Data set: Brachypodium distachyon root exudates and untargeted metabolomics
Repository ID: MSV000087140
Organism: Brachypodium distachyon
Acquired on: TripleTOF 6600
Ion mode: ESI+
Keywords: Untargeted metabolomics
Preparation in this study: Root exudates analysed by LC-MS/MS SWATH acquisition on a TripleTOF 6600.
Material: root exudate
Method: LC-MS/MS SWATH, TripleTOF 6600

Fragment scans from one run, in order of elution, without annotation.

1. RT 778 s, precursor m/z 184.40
peak_mz:
79.020 84.958 102.967 108.029 118.064 119.001 130.950 174.006 175.007 181.951
Relative:
0.13 0.09 0.11 0.09 0.09 0.14 0.21 1.00 0.12 0.09

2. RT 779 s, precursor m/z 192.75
peak_mz:
56.050 70.064 72.937 100.075 114.090 118.922 119.917 152.034 174.005 189.981
Relative:
0.11 0.23 0.08 1.00 0.30 0.12 0.08 0.11 0.09 0.25

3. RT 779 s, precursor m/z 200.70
peak_mz:
57.934 79.020 100.075 101.077 119.915 120.926 135.947 163.954 197.064 198.059
Relative:
0.64 0.37 0.95 0.87 0.45 0.43 1.00 0.42 0.94 0.83

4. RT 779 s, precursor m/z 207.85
peak_mz:
79.020 115.054 117.055 118.064 125.984 143.072 144.079 146.059 164.141 174.003
Relative:
0.39 0.20 0.27 1.00 0.23 0.18 0.26 0.98 0.38 0.13

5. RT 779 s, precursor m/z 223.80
peak_mz:
103.005 104.005 105.003 120.079 127.965 128.944 130.958 142.990 146.994 148.994
Relative:
1.00 0.19 0.14 0.14 0.12 0.09 0.12 0.30 0.60 0.09

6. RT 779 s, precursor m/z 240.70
peak_mz:
69.070 86.097 148.961 163.984 196.061 218.031
Relative:
0.18 1.00 0.10 0.12 0.03 0.03

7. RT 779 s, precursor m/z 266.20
peak_mz:
101.949 117.031 133.946 145.027 146.030 149.057 177.052 178.056 180.981 196.061
Relative:
0.10 0.37 0.07 0.75 0.07 0.10 1.00 0.12 0.07 0.14

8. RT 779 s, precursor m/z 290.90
peak_mz:
70.065 86.096 116.069 120.080 136.074 136.964 157.132 166.084 196.061 218.032
Relative:
0.32 0.67 1.00 0.16 0.41 0.09 0.60 0.09 0.12 0.17

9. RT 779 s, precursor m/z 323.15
peak_mz:
70.065 86.096 116.069 152.942 163.984 173.125 179.961 187.142 196.061 245.182
Relative:
0.26 1.00 0.85 0.26 0.27 0.54 0.25 0.84 0.39 0.24

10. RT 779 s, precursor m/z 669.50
peak_mz:
116.069 120.079 166.084 196.062 226.080 234.015 328.124 391.149 409.165 413.085
Relative:
0.22 0.40 0.52 0.67 0.30 0.30 0.59 0.42 1.00 0.22

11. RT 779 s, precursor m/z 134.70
peak_mz:
50.972 58.988 62.990 72.937 74.977 81.989 82.991 84.959 85.963 101.998
Relative:
0.36 1.00 0.93 0.24 0.38 0.25 0.58 0.14 0.13 0.13

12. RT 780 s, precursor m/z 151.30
peak_mz:
55.933 57.933 59.929 61.010 62.989 72.936 74.934 87.905 102.927 135.028
Relative:
0.15 0.35 0.21 0.14 0.19 1.00 0.11 0.21 0.26 0.11

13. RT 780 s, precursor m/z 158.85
peak_mz:
57.934 58.064 61.010 62.018 62.990 63.997 79.021 81.016 119.917 120.923
Relative:
0.07 0.06 0.16 0.05 0.04 0.56 1.00 0.04 0.10 0.05

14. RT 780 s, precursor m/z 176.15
peak_mz:
55.934 56.941 72.935 79.019 89.037 101.001 101.920 117.030 132.939 134.954
Relative:
0.15 0.15 0.23 0.33 0.14 1.00 0.25 0.18 0.14 0.57

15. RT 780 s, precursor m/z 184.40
peak_mz:
56.050 79.020 84.958 100.990 102.968 108.027 119.000 130.950 174.004 175.004
Relative:
0.08 0.17 0.07 0.09 0.16 0.12 0.11 0.27 1.00 0.11

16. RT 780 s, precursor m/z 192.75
peak_mz:
56.049 70.065 100.075 108.009 114.090 118.924 119.916 152.035 174.004 189.983
Relative:
0.11 0.23 1.00 0.08 0.30 0.08 0.08 0.13 0.09 0.21

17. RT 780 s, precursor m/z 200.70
peak_mz:
57.935 79.021 100.074 101.078 119.915 120.923 135.947 137.943 197.064 198.057
Relative:
0.47 0.30 0.84 0.66 0.29 0.47 0.75 0.35 1.00 0.86

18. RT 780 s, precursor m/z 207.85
peak_mz:
79.020 115.052 117.058 118.064 125.982 143.071 144.077 146.057 164.142 188.071
Relative:
0.42 0.22 0.19 1.00 0.24 0.18 0.21 0.55 0.30 0.18

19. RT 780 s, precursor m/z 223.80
peak_mz:
103.005 104.006 105.002 120.078 127.966 130.958 142.991 146.993 147.996 174.949
Relative:
1.00 0.13 0.15 0.09 0.10 0.13 0.27 0.75 0.10 0.10

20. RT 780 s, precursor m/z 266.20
peak_mz:
101.948 117.029 118.923 133.946 134.940 145.027 177.053 180.980 187.025 196.060
Relative:
0.17 0.47 0.12 0.14 0.16 0.76 1.00 0.16 0.14 0.24

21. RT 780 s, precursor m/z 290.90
peak_mz:
70.065 86.096 116.069 120.080 136.074 136.964 157.132 185.125 196.062 218.034
Relative:
0.32 0.61 1.00 0.09 0.14 0.07 0.60 0.07 0.12 0.16

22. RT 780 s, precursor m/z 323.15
peak_mz:
70.065 86.096 116.070 152.943 163.983 173.125 179.961 187.142 196.061 245.183
Relative:
0.22 1.00 0.79 0.22 0.23 0.42 0.21 0.73 0.39 0.26

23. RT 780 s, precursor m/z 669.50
peak_mz:
116.069 120.079 166.084 196.061 226.079 234.015 328.124 391.147 409.164 413.084
Relative:
0.31 0.41 0.52 0.93 0.31 0.38 0.61 0.46 1.00 0.29

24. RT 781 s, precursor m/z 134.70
peak_mz:
50.972 58.988 62.989 72.937 73.974 74.977 81.989 82.991 84.958 85.960
Relative:
0.39 1.00 0.94 0.24 0.16 0.48 0.33 0.62 0.14 0.14

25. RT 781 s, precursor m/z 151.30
peak_mz:
55.934 57.934 59.929 61.010 62.989 72.936 74.936 87.905 102.928 117.913
Relative:
0.17 0.32 0.19 0.10 0.15 1.00 0.13 0.19 0.29 0.09

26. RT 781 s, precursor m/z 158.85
peak_mz:
56.965 57.933 58.064 61.010 62.018 62.988 63.997 79.021 119.918 120.923
Relative:
0.04 0.06 0.06 0.13 0.05 0.06 0.51 1.00 0.08 0.05

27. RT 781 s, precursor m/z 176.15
peak_mz:
55.934 56.941 57.934 72.936 79.020 101.002 101.920 130.060 134.954 144.077
Relative:
0.11 0.10 0.09 0.10 0.29 1.00 0.16 0.13 0.42 0.09

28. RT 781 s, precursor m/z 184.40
peak_mz:
79.020 84.958 91.053 102.967 108.028 119.001 130.951 174.004 175.006 181.952
Relative:
0.18 0.11 0.09 0.17 0.13 0.17 0.21 1.00 0.11 0.09

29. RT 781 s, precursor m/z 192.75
peak_mz:
56.049 70.064 72.936 100.075 114.090 118.924 152.035 174.005 176.002 189.983
Relative:
0.11 0.22 0.08 1.00 0.33 0.10 0.11 0.08 0.09 0.25

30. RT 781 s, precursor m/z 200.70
peak_mz:
57.934 100.074 101.077 119.915 120.923 135.947 137.941 163.950 197.065 198.059
Relative:
0.47 0.96 0.57 0.41 0.53 0.93 0.31 0.36 1.00 0.64

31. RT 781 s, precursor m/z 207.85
peak_mz:
79.021 115.053 117.057 118.063 125.982 143.069 144.077 146.056 164.140 174.005
Relative:
0.45 0.19 0.17 1.00 0.24 0.24 0.28 0.74 0.53 0.20

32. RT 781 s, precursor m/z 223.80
peak_mz:
79.021 103.004 104.007 105.003 128.944 130.958 142.988 146.993 147.997 148.992
Relative:
0.11 1.00 0.14 0.13 0.09 0.10 0.18 0.69 0.09 0.10

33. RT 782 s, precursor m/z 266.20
peak_mz:
101.949 117.024 118.923 133.945 134.939 145.026 177.052 180.981 187.025 196.061
Relative:
0.42 0.75 0.31 0.41 0.41 0.82 1.00 0.48 0.43 0.69

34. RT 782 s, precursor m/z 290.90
peak_mz:
70.065 86.096 116.070 117.072 136.074 136.965 157.132 185.125 196.061 218.033
Relative:
0.31 0.59 1.00 0.06 0.08 0.05 0.61 0.06 0.11 0.14

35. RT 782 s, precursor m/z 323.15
peak_mz:
70.064 86.095 116.069 152.942 163.983 173.125 179.960 187.141 196.061 245.182
Relative:
0.28 1.00 0.92 0.25 0.29 0.51 0.23 0.87 0.44 0.25

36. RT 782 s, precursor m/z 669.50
peak_mz:
116.069 120.079 166.083 196.061 218.038 234.014 328.124 391.143 409.165 413.084
Relative:
0.33 0.27 0.34 1.00 0.24 0.38 0.39 0.37 0.68 0.30

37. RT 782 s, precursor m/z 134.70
peak_mz:
50.972 58.988 62.989 72.936 74.979 75.979 81.989 82.991 84.958 101.996
Relative:
0.38 1.00 0.91 0.22 0.45 0.14 0.32 0.59 0.14 0.13

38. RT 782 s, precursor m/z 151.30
peak_mz:
55.933 57.934 59.929 61.010 62.988 72.936 74.934 87.906 102.928 135.028
Relative:
0.15 0.43 0.16 0.11 0.14 1.00 0.09 0.15 0.18 0.09

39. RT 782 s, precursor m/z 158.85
peak_mz:
56.965 57.934 58.064 61.010 62.017 62.990 63.997 79.021 119.916 120.924
Relative:
0.04 0.04 0.06 0.12 0.06 0.05 0.56 1.00 0.08 0.04

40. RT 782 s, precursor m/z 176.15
peak_mz:
55.934 56.941 70.066 72.936 79.020 101.001 101.920 102.927 130.064 134.952
Relative:
0.10 0.14 0.08 0.12 0.21 1.00 0.11 0.10 0.09 0.35

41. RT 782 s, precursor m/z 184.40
peak_mz:
79.020 84.957 100.994 102.969 103.939 108.029 119.000 130.951 174.006 175.004
Relative:
0.18 0.08 0.08 0.14 0.07 0.16 0.16 0.24 1.00 0.11

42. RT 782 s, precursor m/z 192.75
peak_mz:
56.049 70.064 79.020 100.074 108.009 114.089 118.922 152.036 176.001 189.980
Relative:
0.09 0.24 0.07 1.00 0.07 0.30 0.10 0.12 0.08 0.16

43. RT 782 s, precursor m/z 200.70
peak_mz:
57.934 70.064 79.020 100.074 101.077 120.924 135.947 137.941 197.063 198.058
Relative:
0.40 0.23 0.30 1.00 0.53 0.31 0.66 0.24 0.74 0.56

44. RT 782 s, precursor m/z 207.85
peak_mz:
79.020 91.053 115.051 117.055 118.064 125.982 143.067 144.078 146.057 164.139
Relative:
0.33 0.17 0.23 0.21 1.00 0.27 0.17 0.19 0.65 0.25

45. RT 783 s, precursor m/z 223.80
peak_mz:
103.005 104.005 105.001 127.964 128.944 130.959 142.988 146.995 148.990 196.060
Relative:
1.00 0.11 0.13 0.08 0.10 0.13 0.22 0.56 0.07 0.08

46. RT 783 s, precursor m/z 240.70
peak_mz:
69.069 86.096 148.960 163.983 196.059 218.030
Relative:
0.17 1.00 0.11 0.15 0.05 0.05

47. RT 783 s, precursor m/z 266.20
peak_mz:
101.949 117.020 118.923 133.945 134.939 145.027 177.052 180.981 187.023 196.060
Relative:
0.58 0.86 0.48 0.57 0.53 0.43 0.53 0.63 0.47 1.00

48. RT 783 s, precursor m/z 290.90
peak_mz:
70.065 86.096 116.069 117.072 136.073 136.965 157.132 185.126 196.061 218.034
Relative:
0.30 0.61 1.00 0.06 0.06 0.05 0.57 0.07 0.10 0.14

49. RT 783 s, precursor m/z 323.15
peak_mz:
70.065 86.096 116.069 152.943 163.984 173.125 179.960 187.141 196.061 218.030
Relative:
0.26 1.00 0.94 0.28 0.30 0.55 0.30 0.95 0.57 0.25

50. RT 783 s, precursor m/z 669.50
peak_mz:
116.069 166.084 196.061 218.038 234.015 328.124 391.129 409.164 413.086 429.062
Relative:
0.30 0.19 1.00 0.25 0.41 0.19 0.25 0.33 0.32 0.18

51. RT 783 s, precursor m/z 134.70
peak_mz:
50.972 58.988 62.989 72.936 73.974 74.977 81.990 82.991 84.959 85.961
Relative:
0.32 1.00 0.93 0.26 0.11 0.37 0.29 0.63 0.13 0.13

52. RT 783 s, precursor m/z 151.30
peak_mz:
55.934 57.934 59.930 61.010 62.989 72.936 74.936 87.906 102.928 117.914
Relative:
0.19 0.42 0.22 0.12 0.18 1.00 0.11 0.19 0.28 0.13

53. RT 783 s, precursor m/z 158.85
peak_mz:
56.964 57.934 58.064 61.010 62.018 62.989 63.997 79.020 119.917 120.924
Relative:
0.04 0.05 0.06 0.15 0.04 0.06 0.52 1.00 0.09 0.04

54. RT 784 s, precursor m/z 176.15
peak_mz:
55.933 56.942 57.933 58.988 72.936 79.020 101.002 101.920 130.065 134.954
Relative:
0.08 0.13 0.10 0.11 0.13 0.28 1.00 0.12 0.11 0.37

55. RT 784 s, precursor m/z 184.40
peak_mz:
79.020 84.958 102.968 103.939 108.027 119.000 130.952 174.004 175.006 181.952
Relative:
0.16 0.09 0.11 0.06 0.11 0.11 0.23 1.00 0.11 0.06

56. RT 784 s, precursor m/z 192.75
peak_mz:
56.049 70.064 100.074 108.009 114.090 118.924 152.036 174.005 175.005 189.982
Relative:
0.11 0.23 1.00 0.07 0.27 0.10 0.11 0.08 0.07 0.17

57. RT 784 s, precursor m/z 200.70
peak_mz:
57.934 79.020 100.074 101.076 119.917 120.922 135.947 137.942 197.063 198.059
Relative:
0.35 0.31 1.00 0.58 0.36 0.41 0.55 0.25 0.94 0.78

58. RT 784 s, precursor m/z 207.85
peak_mz:
79.020 115.052 117.057 118.063 125.981 143.070 144.076 146.058 164.139 188.067
Relative:
0.70 0.31 0.22 1.00 0.35 0.21 0.26 0.82 0.27 0.22

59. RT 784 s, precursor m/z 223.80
peak_mz:
79.020 103.005 104.006 105.003 127.966 130.957 142.990 146.994 147.995 196.060
Relative:
0.12 1.00 0.12 0.13 0.12 0.10 0.25 0.58 0.12 0.10

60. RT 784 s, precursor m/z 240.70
peak_mz:
69.069 86.096 148.961 150.958 163.984 164.984 165.981 196.061 218.030
Relative:
0.18 1.00 0.21 0.04 0.27 0.04 0.05 0.11 0.07

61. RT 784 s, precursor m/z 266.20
peak_mz:
101.948 117.021 118.924 133.947 134.940 179.960 180.980 187.024 196.061 196.973
Relative:
0.45 0.69 0.32 0.39 0.38 0.25 0.58 0.31 1.00 0.23

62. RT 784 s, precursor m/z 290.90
peak_mz:
70.065 86.096 116.070 117.072 136.920 136.964 157.132 185.125 196.062 218.033
Relative:
0.30 0.59 1.00 0.05 0.05 0.06 0.61 0.07 0.13 0.15

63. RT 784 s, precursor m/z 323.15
peak_mz:
70.065 86.096 116.069 152.943 163.984 173.126 179.962 187.142 196.061 218.029
Relative:
0.30 0.80 1.00 0.32 0.41 0.54 0.31 0.98 0.67 0.30

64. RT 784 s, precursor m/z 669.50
peak_mz:
116.070 166.084 196.062 218.038 234.015 300.187 391.118 409.165 413.085 429.063
Relative:
0.30 0.14 1.00 0.24 0.45 0.17 0.19 0.15 0.32 0.19

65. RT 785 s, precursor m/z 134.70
peak_mz:
50.972 58.987 62.990 72.936 74.978 75.980 81.990 82.991 84.958 102.968
Relative:
0.40 1.00 0.85 0.26 0.46 0.13 0.27 0.65 0.14 0.13

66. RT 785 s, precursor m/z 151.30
peak_mz:
55.933 57.934 59.929 61.010 62.989 72.936 74.934 87.904 102.928 135.027
Relative:
0.20 0.40 0.19 0.12 0.14 1.00 0.11 0.19 0.25 0.09

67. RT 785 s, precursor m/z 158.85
peak_mz:
56.049 57.934 58.064 61.010 62.017 62.990 63.997 79.020 119.916 120.923
Relative:
0.05 0.06 0.06 0.12 0.05 0.06 0.58 1.00 0.10 0.05

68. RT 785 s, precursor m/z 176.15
peak_mz:
55.933 56.941 72.936 79.020 101.002 101.920 101.997 102.927 130.061 134.954
Relative:
0.09 0.11 0.16 0.20 1.00 0.11 0.08 0.09 0.11 0.44

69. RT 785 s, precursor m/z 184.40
peak_mz:
79.019 100.990 102.969 108.027 118.064 119.001 130.951 174.004 175.006 181.952
Relative:
0.17 0.09 0.11 0.11 0.07 0.16 0.22 1.00 0.13 0.07

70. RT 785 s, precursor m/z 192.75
peak_mz:
56.049 70.065 100.074 114.090 118.923 119.917 152.035 174.003 176.001 189.981
Relative:
0.12 0.24 1.00 0.35 0.08 0.10 0.15 0.08 0.08 0.19

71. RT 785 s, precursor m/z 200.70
peak_mz:
57.934 100.074 101.079 119.915 120.923 135.946 137.940 163.953 197.063 198.056
Relative:
0.38 0.85 0.44 0.32 0.33 0.56 0.22 0.24 1.00 0.69

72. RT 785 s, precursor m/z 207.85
peak_mz:
79.020 115.050 118.063 125.983 135.946 143.069 144.077 146.058 174.006 196.061
Relative:
0.74 0.35 1.00 0.39 0.18 0.20 0.29 0.98 0.22 0.18

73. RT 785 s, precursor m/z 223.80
peak_mz:
79.021 103.004 104.005 105.002 127.965 128.944 130.959 142.990 146.993 196.061
Relative:
0.12 1.00 0.12 0.15 0.15 0.13 0.14 0.30 0.57 0.15

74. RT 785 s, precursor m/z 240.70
peak_mz:
69.069 85.971 86.096 148.961 150.957 163.984 164.984 165.981 196.060 218.029
Relative:
0.17 0.07 1.00 0.47 0.08 0.57 0.09 0.10 0.18 0.16

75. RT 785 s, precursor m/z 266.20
peak_mz:
101.949 117.020 118.922 133.946 134.939 179.961 180.979 187.024 196.061 249.978
Relative:
0.58 0.48 0.39 0.51 0.42 0.33 0.48 0.35 1.00 0.23

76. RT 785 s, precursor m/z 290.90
peak_mz:
70.065 86.096 116.069 117.072 133.945 136.964 157.132 185.125 196.062 218.033
Relative:
0.30 0.59 1.00 0.06 0.06 0.08 0.62 0.07 0.14 0.15

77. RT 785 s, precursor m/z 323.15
peak_mz:
70.064 86.096 116.069 152.943 163.984 173.126 179.961 187.141 196.061 218.031
Relative:
0.30 0.62 1.00 0.36 0.45 0.56 0.35 0.96 0.71 0.36

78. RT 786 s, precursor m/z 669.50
peak_mz:
116.069 196.061 218.038 234.014 240.093 300.185 391.113 413.084 423.180 429.062
Relative:
0.28 1.00 0.25 0.42 0.16 0.14 0.16 0.32 0.20 0.18

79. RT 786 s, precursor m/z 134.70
peak_mz:
50.972 58.988 62.990 72.936 74.977 75.979 81.990 82.991 84.958 102.968
Relative:
0.34 1.00 1.00 0.28 0.37 0.13 0.29 0.57 0.13 0.12

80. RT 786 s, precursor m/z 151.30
peak_mz:
55.934 56.049 57.934 59.929 61.010 62.990 72.936 74.935 87.905 102.926
Relative:
0.16 0.13 0.36 0.19 0.13 0.16 1.00 0.12 0.22 0.28

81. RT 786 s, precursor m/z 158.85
peak_mz:
57.934 58.064 61.010 62.017 62.989 63.997 79.020 119.916 120.924 135.945
Relative:
0.06 0.08 0.17 0.05 0.05 0.54 1.00 0.09 0.05 0.04

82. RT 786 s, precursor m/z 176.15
peak_mz:
55.933 72.936 79.021 101.003 101.921 101.996 102.927 130.062 132.940 134.954
Relative:
0.08 0.11 0.33 1.00 0.09 0.08 0.10 0.11 0.09 0.42

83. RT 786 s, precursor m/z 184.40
peak_mz:
79.020 84.958 91.052 100.990 102.968 108.028 119.000 130.950 174.005 175.007
Relative:
0.18 0.09 0.09 0.08 0.14 0.11 0.16 0.19 1.00 0.07

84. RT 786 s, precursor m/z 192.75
peak_mz:
56.049 70.065 100.075 108.009 114.090 118.922 119.917 152.035 174.004 189.982
Relative:
0.11 0.23 1.00 0.07 0.29 0.09 0.07 0.15 0.08 0.19

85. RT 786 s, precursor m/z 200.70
peak_mz:
57.935 100.074 101.077 119.915 120.924 135.946 137.941 163.951 197.063 198.057
Relative:
0.44 1.00 0.58 0.33 0.50 0.89 0.33 0.29 0.82 0.69

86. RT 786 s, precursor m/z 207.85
peak_mz:
79.021 98.960 115.052 117.056 118.062 125.981 132.079 143.070 144.075 146.058
Relative:
0.70 0.16 0.31 0.22 1.00 0.49 0.16 0.20 0.22 0.80

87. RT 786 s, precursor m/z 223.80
peak_mz:
79.020 103.005 104.005 105.002 134.093 142.990 146.994 147.994 148.990 196.060
Relative:
0.10 1.00 0.12 0.16 0.06 0.12 0.51 0.08 0.09 0.08

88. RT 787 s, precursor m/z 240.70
peak_mz:
69.069 85.971 86.096 148.961 150.957 163.984 164.984 165.981 196.061 218.030
Relative:
0.16 0.13 0.76 0.78 0.14 1.00 0.15 0.19 0.33 0.29

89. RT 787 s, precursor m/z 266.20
peak_mz:
101.949 117.020 118.923 133.946 134.940 179.960 180.979 187.024 196.061 249.978
Relative:
0.46 0.56 0.33 0.43 0.45 0.29 0.38 0.33 1.00 0.24

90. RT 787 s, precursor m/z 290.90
peak_mz:
70.064 86.095 116.069 133.946 136.964 157.131 158.135 185.125 196.061 218.033
Relative:
0.30 0.56 1.00 0.05 0.06 0.58 0.05 0.07 0.14 0.16

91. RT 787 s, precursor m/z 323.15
peak_mz:
86.095 102.090 116.069 152.943 163.984 173.126 179.961 187.141 196.061 218.031
Relative:
0.52 0.32 0.98 0.37 0.42 0.51 0.37 1.00 0.68 0.36

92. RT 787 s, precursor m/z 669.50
peak_mz:
116.069 129.065 166.084 196.061 218.038 234.014 240.094 413.084 423.180 429.061
Relative:
0.28 0.17 0.16 1.00 0.23 0.39 0.22 0.29 0.26 0.18

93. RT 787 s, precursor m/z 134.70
peak_mz:
50.972 58.987 62.989 72.936 73.974 74.977 81.989 82.990 84.958 101.997
Relative:
0.32 1.00 0.89 0.23 0.11 0.37 0.22 0.56 0.13 0.12

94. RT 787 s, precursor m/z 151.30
peak_mz:
55.933 57.934 59.930 61.009 62.989 71.929 72.937 74.934 87.906 102.929
Relative:
0.17 0.37 0.16 0.12 0.14 0.10 1.00 0.10 0.16 0.23

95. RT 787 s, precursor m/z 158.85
peak_mz:
56.964 57.933 58.065 61.010 62.018 62.989 63.997 79.020 119.916 120.925
Relative:
0.04 0.07 0.08 0.16 0.05 0.07 0.57 1.00 0.10 0.04

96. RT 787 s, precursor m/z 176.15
peak_mz:
56.940 57.934 72.936 79.019 101.001 101.921 102.929 130.063 132.937 134.953
Relative:
0.15 0.11 0.11 0.25 1.00 0.09 0.10 0.13 0.08 0.38

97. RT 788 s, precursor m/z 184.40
peak_mz:
56.049 79.019 100.987 102.967 108.028 118.999 130.951 174.005 175.006 178.998
Relative:
0.08 0.16 0.08 0.15 0.12 0.15 0.26 1.00 0.09 0.08

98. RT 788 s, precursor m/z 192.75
peak_mz:
56.049 70.064 79.021 100.075 108.010 114.089 118.923 152.035 176.002 189.982
Relative:
0.10 0.23 0.07 1.00 0.07 0.28 0.10 0.13 0.08 0.16

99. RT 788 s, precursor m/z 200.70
peak_mz:
57.934 100.074 101.077 119.916 120.922 135.946 137.942 163.952 197.065 198.058
Relative:
0.42 0.75 0.51 0.27 0.40 0.71 0.34 0.28 1.00 0.61

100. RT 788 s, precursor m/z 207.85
peak_mz:
79.021 115.052 118.062 125.984 130.064 143.071 144.079 146.058 174.003 196.060
Relative:
0.90 0.27 1.00 0.45 0.21 0.24 0.30 0.85 0.24 0.27
